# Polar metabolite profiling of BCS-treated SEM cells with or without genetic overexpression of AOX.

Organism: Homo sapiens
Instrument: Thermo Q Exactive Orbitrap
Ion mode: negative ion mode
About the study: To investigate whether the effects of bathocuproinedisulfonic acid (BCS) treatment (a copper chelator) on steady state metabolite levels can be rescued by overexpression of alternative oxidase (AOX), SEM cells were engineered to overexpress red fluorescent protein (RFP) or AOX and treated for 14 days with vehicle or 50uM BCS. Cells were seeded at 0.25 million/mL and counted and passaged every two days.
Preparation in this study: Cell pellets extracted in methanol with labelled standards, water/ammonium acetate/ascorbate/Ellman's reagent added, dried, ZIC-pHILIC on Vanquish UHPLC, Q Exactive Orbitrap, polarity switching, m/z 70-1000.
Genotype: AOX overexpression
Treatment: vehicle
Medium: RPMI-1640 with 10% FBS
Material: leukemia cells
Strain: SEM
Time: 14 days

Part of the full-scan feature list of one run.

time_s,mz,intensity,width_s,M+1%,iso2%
290,189.992,1.8e6,9,-,-
290,88.106,1.5e6,15,-,-
291,153.992,1.2e7,44,-,-
291,215.995,5.2e6,88,-,-
291,162.002,3.6e6,100,-,-
291,139.023,2.1e6,22,-,-
291,234.985,2.0e6,12,-,-
291,151.994,1.8e6,6,-,-
291,173.006,1.6e6,9,-,-
291,200.013,1.4e6,26,-,-
293,87.885,1.3e7,37,-,-
293,257.999,5.5e6,16,-,-
293,87.996,4.1e6,10,-,-
293,395.165,3.2e6,6,-,-
293,225.997,2.6e6,41,-,-
293,124.987,2.3e6,64,-,-
294,257.937,1.7e6,34,-,-
294,216.979,5.1e6,104,-,-
294,174.002,2.1e6,21,-,-
296,395.941,1.9e6,6,-,-
296,791.017,1.8e6,6,-,-
297,275.972,4.4e6,108,-,-
298,394.743,2.1e6,2,-,-
298,257.864,1.7e6,4,-,-
299,242.982,1.2e7,106,-,-
300,257.959,7.9e6,59,-,-
300,171.015,4.3e6,100,-,-
300,106.996,3.4e6,19,-,-
300,134.007,2.5e6,57,-,-
300,153.988,2.3e6,7,-,-
300,138.991,2.2e6,16,-,-
300,212.017,2.2e6,15,-,-
300,88.106,2.1e6,25,-,-
302,108.003,2.0e6,18,-,-
302,352.981,1.7e6,35,-,-
303,395.185,2.9e6,12,-,-
303,394.753,4.5e6,7,-,-
303,214.987,3.3e6,61,-,-
303,206.990,2.1e6,35,-,-
303,184.022,1.4e6,7,-,-
305,256.973,4.7e6,7,-,-
305,94.996,3.6e6,37,-,-
305,120.999,2.2e6,22,-,-
306,259.984,2.3e8,107,9,-
306,350.975,8.3e7,108,14,-
306,273.976,4.2e7,107,-,-
306,303.974,3.6e7,107,-,-
306,257.981,2.2e9,108,-,-
306,231.982,1.9e7,102,-,-
306,305.970,3.9e6,28,-,-
306,262.983,2.2e6,4,-,-
307,274.980,7.2e6,98,-,-
307,395.171,4.8e6,19,-,-
307,175.010,3.6e6,107,-,-
307,154.996,2.1e6,23,-,-
307,188.984,1.6e6,15,-,-
307,173.006,1.5e6,10,-,-
309,261.204,2.4e6,110,-,-
309,112.987,1.5e6,22,-,-
309,189.979,1.4e6,7,-,-
309,154.993,1.4e6,13,-,-
310,185.969,4.0e6,114,-,-
310,232.993,2.8e6,26,-,-
310,198.002,2.6e6,61,-,-
310,138.991,2.5e6,6,-,-
310,234.969,2.1e6,12,-,-
312,394.923,8.6e6,6,-,-
312,257.992,1.2e7,63,-,-
312,213.992,1.0e7,110,-,-
312,394.987,6.0e6,6,-,-
312,258.098,2.2e6,5,-,-
312,202.987,2.0e6,15,-,-
312,353.974,1.3e6,9,-,-
313,122.991,3.8e7,75,8,-
313,260.992,3.0e7,94,14,-
313,277.975,5.1e6,83,-,-
313,177.979,2.4e6,15,-,-
313,212.984,2.2e6,70,-,-
313,235.977,2.0e6,37,-,-
313,335.016,1.6e6,7,-,-
313,212.017,1.4e6,6,-,-
314,258.984,2.9e8,108,-,-
314,245.981,8.5e6,98,-,-
314,395.035,4.0e6,6,-,-
315,231.990,2.0e7,105,-,-
315,87.885,1.9e7,16,-,-
315,200.017,1.8e7,107,-,-
315,257.995,1.5e7,111,-,-
315,394.992,1.4e7,100,-,-
315,257.970,1.1e7,10,-,-
315,87.883,5.8e6,16,-,-
316,229.986,2.0e8,107,-,-
316,258.010,6.6e6,44,-,-
316,394.881,2.3e6,19,-,-
316,307.015,1.4e6,20,-,-
316,155.992,9.1e6,98,-,-
316,87.996,6.1e6,6,-,-
316,226.008,4.7e6,86,-,-
317,352.970,7.8e6,97,-,-
318,203.995,5.7e6,102,-,-
318,258.095,4.9e6,6,-,-
318,232.986,3.4e6,34,-,-
318,88.106,1.9e6,9,-,-
319,110.991,2.6e7,31,-,-
319,261.980,1.8e7,107,-,-
319,244.973,6.6e6,94,-,-
319,138.988,3.5e6,35,-,-
319,189.992,2.0e6,23,-,-
319,174.002,1.9e6,9,-,-
319,243.985,1.8e6,9,-,-
320,394.751,4.3e6,19,-,-
321,202.987,2.3e6,13,-,-
321,140.990,1.4e6,10,-,-
322,395.925,1.9e6,57,-,-
322,396.021,1.9e6,86,-,-
322,88.107,2.3e6,10,-,-
322,173.006,1.4e6,7,-,-
323,394.912,1.1e7,45,-,-
323,307.022,1.9e6,59,-,-
324,230.990,2.6e7,107,-,-
324,395.174,5.1e6,6,-,-
324,257.875,4.9e6,10,-,-
324,139.985,3.2e6,37,-,-
324,395.941,2.2e6,9,-,-
324,307.003,2.2e6,6,-,-
324,214.995,1.8e6,10,-,-
325,197.987,1.5e8,107,-,-
325,169.992,1.4e8,108,6,-
325,139.989,1.9e7,110,-,-
325,232.973,1.8e7,107,-,-
325,217.986,6.1e6,102,-,-
325,257.999,5.9e6,25,-,-
326,138.020,2.6e7,107,-,-
326,87.885,2.1e7,16,-,-
326,199.982,6.8e6,108,-,-
326,106.996,3.6e6,18,-,-
326,201.021,3.3e6,40,-,-
326,200.013,1.8e6,26,-,-
326,229.998,1.4e6,6,-,-
326,154.996,1.3e6,6,-,-
328,257.953,8.0e6,86,-,-
328,306.949,2.0e6,98,-,-
328,88.106,2.5e6,13,-,-
328,212.018,1.8e6,22,-,-
329,227.005,1.5e7,104,-,-
329,171.987,6.4e6,104,-,-
329,230.981,5.6e6,7,-,-
331,123.999,4.4e6,86,-,-
331,124.987,2.6e6,35,-,-
331,174.002,1.8e6,13,-,-
331,168.045,1.8e6,9,-,-
331,243.986,1.5e6,23,-,-
331,246.985,1.3e6,12,-,-
332,306.985,3.9e8,105,-,-
332,396.960,2.0e8,101,15,3
332,395.020,1.1e7,19,-,-
332,394.897,4.4e6,22,-,-
332,257.945,3.0e6,100,-,-
332,308.981,3.5e7,98,14,-
332,394.944,2.0e7,95,-,-
332,135.986,4.4e6,51,-,-
332,138.968,1.8e6,15,-,-
333,395.914,2.1e6,100,-,-
334,398.958,5.6e6,88,-,-
334,306.967,3.7e6,13,-,-
334,259.970,2.3e6,10,-,-
334,197.481,1.9e6,9,-,-
334,205.974,1.5e6,6,-,-
334,278.983,1.4e6,7,-,-
335,394.923,1.2e7,25,-,-
335,790.942,4.6e8,69,-,-
335,793.941,3.3e7,57,34,8
335,199.010,1.2e7,108,-,-
335,151.981,6.5e6,107,-,-
335,228.997,1.7e6,6,-,-
336,307.022,1.9e6,13,-,-
336,396.021,1.8e6,13,-,-
337,153.997,1.8e8,105,7,-
337,198.990,1.2e7,95,-,-
337,258.095,4.7e6,15,-,-
337,262.987,2.8e6,52,-,-
338,321.984,4.9e6,28,-,-
338,277.995,4.3e6,62,-,-
338,88.107,2.7e6,12,-,-
338,112.987,1.4e6,13,-,-
339,276.987,1.5e7,88,-,-
339,258.018,2.5e6,31,-,-
340,394.965,2.5e9,101,17,-
340,791.944,1.6e8,69,69,-
340,307.989,5.1e7,102,10,-
340,87.996,6.8e6,26,-,-
340,394.752,5.5e6,7,-,-
340,257.869,5.3e6,7,-,-
340,98.743,5.3e6,102,-,-
340,791.017,3.2e6,31,-,-
340,154.993,2.0e6,9,-,-
340,139.023,1.9e6,19,-,-
340,176.984,1.5e6,12,-,-
340,353.974,1.3e6,15,-,-
341,258.010,6.8e6,20,-,-
